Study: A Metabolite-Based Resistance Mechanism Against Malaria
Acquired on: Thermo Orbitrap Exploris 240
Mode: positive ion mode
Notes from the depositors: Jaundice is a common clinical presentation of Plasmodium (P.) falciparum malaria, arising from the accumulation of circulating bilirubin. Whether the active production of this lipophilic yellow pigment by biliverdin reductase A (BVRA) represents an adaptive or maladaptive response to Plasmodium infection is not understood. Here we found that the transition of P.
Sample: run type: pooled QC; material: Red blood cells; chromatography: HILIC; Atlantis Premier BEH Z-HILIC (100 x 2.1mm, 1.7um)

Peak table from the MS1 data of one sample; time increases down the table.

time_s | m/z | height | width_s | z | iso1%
966 | 714.7249 | 1.2e5 | 5 | - | -
966 | 805.4241 | 1.2e5 | 6 | - | -
966 | 886.1755 | 1.2e5 | 6 | - | -
966 | 144.0652 | 7.9e4 | 8 | - | -
967 | 759.5515 | 4.7e5 | 17 | - | -
967 | 723.2874 | 4.1e5 | 9 | - | -
967 | 794.6299 | 3.2e5 | 6 | - | -
967 | 846.8851 | 2.6e5 | 26 | - | -
967 | 688.4554 | 2.3e5 | 6 | - | -
967 | 888.2909 | 2.3e5 | 22 | - | -
967 | 723.1439 | 2.2e5 | 11 | 3 | 100
967 | 799.7884 | 2.0e5 | 42 | - | -
967 | 378.0570 | 2.0e5 | 7 | - | -
967 | 798.9455 | 1.9e5 | 7 | - | -
967 | 839.4979 | 1.5e5 | 20 | - | -
967 | 839.8866 | 1.5e5 | 14 | - | -
967 | 792.2603 | 1.5e5 | 6 | - | -
967 | 714.5576 | 1.3e5 | 8 | - | -
967 | 794.4203 | 1.2e5 | 12 | - | -
967 | 131.1176 | 1.1e5 | 35 | - | -
968 | 888.0554 | 3.0e5 | 16 | - | -
968 | 794.8399 | 2.6e5 | 35 | - | -
968 | 839.7768 | 2.4e5 | 7 | - | -
968 | 840.8325 | 2.2e5 | 14 | - | -
968 | 896.6428 | 1.9e5 | 10 | - | -
968 | 839.2232 | 1.8e5 | 9 | - | -
968 | 888.8205 | 1.8e5 | 17 | - | -
968 | 795.3672 | 1.4e5 | 4 | - | -
968 | 756.2997 | 1.4e5 | 16 | - | -
968 | 800.4193 | 1.3e5 | 11 | - | -
968 | 845.1084 | 1.1e5 | 8 | - | -
969 | 800.1547 | 4.2e5 | 18 | - | -
969 | 842.1095 | 4.2e5 | 16 | 1 | 53
969 | 795.9989 | 1.9e5 | 36 | - | -
969 | 760.1483 | 1.7e5 | 8 | - | -
969 | 838.5529 | 1.5e5 | 25 | - | -
969 | 837.7741 | 1.2e5 | 6 | - | -
969 | 256.1750 | 1.1e5 | 23 | - | -
969 | 837.0535 | 1.1e5 | 8 | - | -
969 | 723.1918 | 2.3e5 | 6 | - | -
